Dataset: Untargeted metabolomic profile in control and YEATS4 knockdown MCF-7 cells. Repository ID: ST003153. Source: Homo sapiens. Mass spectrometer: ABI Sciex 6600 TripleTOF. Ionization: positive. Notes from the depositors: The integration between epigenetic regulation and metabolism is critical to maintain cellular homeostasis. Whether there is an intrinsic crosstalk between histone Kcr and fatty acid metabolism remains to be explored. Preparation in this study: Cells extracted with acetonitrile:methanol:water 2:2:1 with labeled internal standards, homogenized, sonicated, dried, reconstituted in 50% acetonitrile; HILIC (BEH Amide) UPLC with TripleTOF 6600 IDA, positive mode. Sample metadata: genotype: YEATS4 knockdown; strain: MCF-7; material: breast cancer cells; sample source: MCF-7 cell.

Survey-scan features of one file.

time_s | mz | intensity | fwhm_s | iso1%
217 | 191.055 | 5.8e3 | 3 | -
217 | 144.069 | 4.5e3 | 4 | -
217 | 148.066 | 3.7e3 | 3 | -
217 | 269.117 | 2.9e3 | 9 | -
217 | 465.362 | 2.4e3 | 4 | 21
218 | 263.149 | 9.3e3 | 4 | 16
218 | 347.009 | 8.5e3 | 11 | 23
218 | 217.091 | 6.5e3 | 7 | -
218 | 496.288 | 4.6e3 | 8 | 29
218 | 361.288 | 4.1e3 | 4 | 25
218 | 621.331 | 3.0e3 | 4 | 31
218 | 288.202 | 2.4e3 | 4 | 15
218 | 363.303 | 1.6e3 | 4 | -
218 | 189.013 | 4.6e3 | 15 | -
218 | 496.285 | 3.8e3 | 11 | 35
218 | 526.334 | 3.7e3 | 6 | 35
218 | 229.106 | 3.1e3 | 3 | -
218 | 414.350 | 2.1e3 | 4 | -
219 | 339.301 | 1.1e4 | 5 | 28
219 | 347.012 | 8.6e3 | 6 | 22
220 | 307.056 | 1.1e4 | 5 | 13
220 | 339.304 | 1.0e4 | 6 | 30
220 | 253.128 | 1.0e4 | 3 | 11
220 | 230.129 | 4.6e3 | 9 | 16
220 | 599.343 | 4.1e3 | 3 | 29
220 | 305.108 | 3.2e3 | 4 | 18
220 | 120.084 | 2.8e3 | 3 | -
220 | 637.292 | 2.1e3 | 3 | -
220 | 528.360 | 2.1e3 | 4 | -
220 | 162.081 | 1.8e3 | 3 | -
220 | 330.035 | 1.7e3 | 3 | -
220 | 119.076 | 1.2e4 | 3 | -
220 | 298.026 | 8.1e3 | 5 | 19
220 | 238.002 | 7.6e3 | 5 | -
220 | 437.050 | 7.3e3 | 3 | -
220 | 279.032 | 6.2e3 | 3 | -
220 | 206.088 | 5.3e3 | 3 | -
220 | 117.060 | 4.5e3 | 4 | -
220 | 328.039 | 4.4e3 | 4 | -
220 | 223.116 | 4.2e3 | 3 | 17
220 | 141.015 | 3.2e3 | 3 | -
220 | 160.081 | 2.8e3 | 3 | -
220 | 239.999 | 2.4e3 | 5 | -
220 | 183.027 | 2.4e3 | 3 | -
220 | 426.012 | 2.2e3 | 5 | -
220 | 281.028 | 2.1e3 | 3 | -
220 | 91.057 | 2.0e3 | 3 | -
221 | 158.122 | 6.3e3 | 3 | -
221 | 351.198 | 5.5e3 | 9 | 33
221 | 245.068 | 3.5e3 | 4 | -
221 | 285.062 | 3.1e3 | 2 | -
221 | 456.022 | 2.8e3 | 4 | -
221 | 350.021 | 2.7e3 | 5 | -
221 | 459.028 | 2.5e3 | 10 | -
221 | 282.048 | 2.2e3 | 3 | -
221 | 320.010 | 1.6e3 | 5 | -
222 | 225.077 | 1.5e4 | 4 | 13
222 | 100.938 | 3.2e3 | 21 | -
222 | 85.031 | 2.0e3 | 5 | -
222 | 498.303 | 1.9e3 | 5 | 19
223 | 245.431 | 5.9e3 | 3 | -
223 | 273.059 | 4.9e3 | 4 | -
223 | 249.185 | 3.7e3 | 3 | -
223 | 313.285 | 2.7e3 | 3 | -
223 | 535.017 | 2.5e3 | 11 | 22
223 | 209.085 | 2.2e3 | 4 | -
223 | 147.085 | 1.6e3 | 52 | -
224 | 257.083 | 8.4e3 | 4 | 12
224 | 233.158 | 4.5e3 | 5 | -
224 | 159.001 | 3.6e3 | 15 | -
224 | 83.012 | 3.5e3 | 12 | -
224 | 301.020 | 2.5e3 | 17 | -
224 | 609.256 | 2.0e3 | 3 | -
224 | 74.098 | 2.0e3 | 3 | -
224 | 335.010 | 1.7e3 | 4 | -
224 | 150.082 | 1.4e4 | 6 | -
224 | 311.270 | 1.2e4 | 3 | -
224 | 571.312 | 5.4e3 | 3 | 45
224 | 208.177 | 3.4e3 | 21 | -
224 | 553.300 | 3.1e3 | 3 | -
225 | 282.059 | 1.5e4 | 4 | -
225 | 316.998 | 1.1e4 | 18 | -
225 | 583.348 | 1.0e4 | 4 | 44
225 | 601.359 | 6.7e3 | 4 | 37
225 | 342.074 | 5.3e3 | 3 | -
225 | 375.180 | 2.7e3 | 3 | -
225 | 341.317 | 2.3e3 | 3 | -
225 | 639.305 | 2.3e3 | 4 | 32
225 | 303.154 | 1.7e3 | 5 | -
225 | 372.091 | 1.7e3 | 5 | -
225 | 572.313 | 1.6e3 | 6 | -
225 | 396.193 | 7.3e3 | 3 | 19
225 | 302.159 | 7.0e3 | 5 | -
225 | 229.163 | 4.6e3 | 6 | -
225 | 378.182 | 3.3e3 | 3 | 20
225 | 95.027 | 2.5e3 | 4 | -
225 | 418.174 | 1.8e3 | 4 | -
226 | 158.123 | 5.6e3 | 3 | -
227 | 581.332 | 5.5e3 | 4 | 43
227 | 599.341 | 4.7e3 | 4 | 29
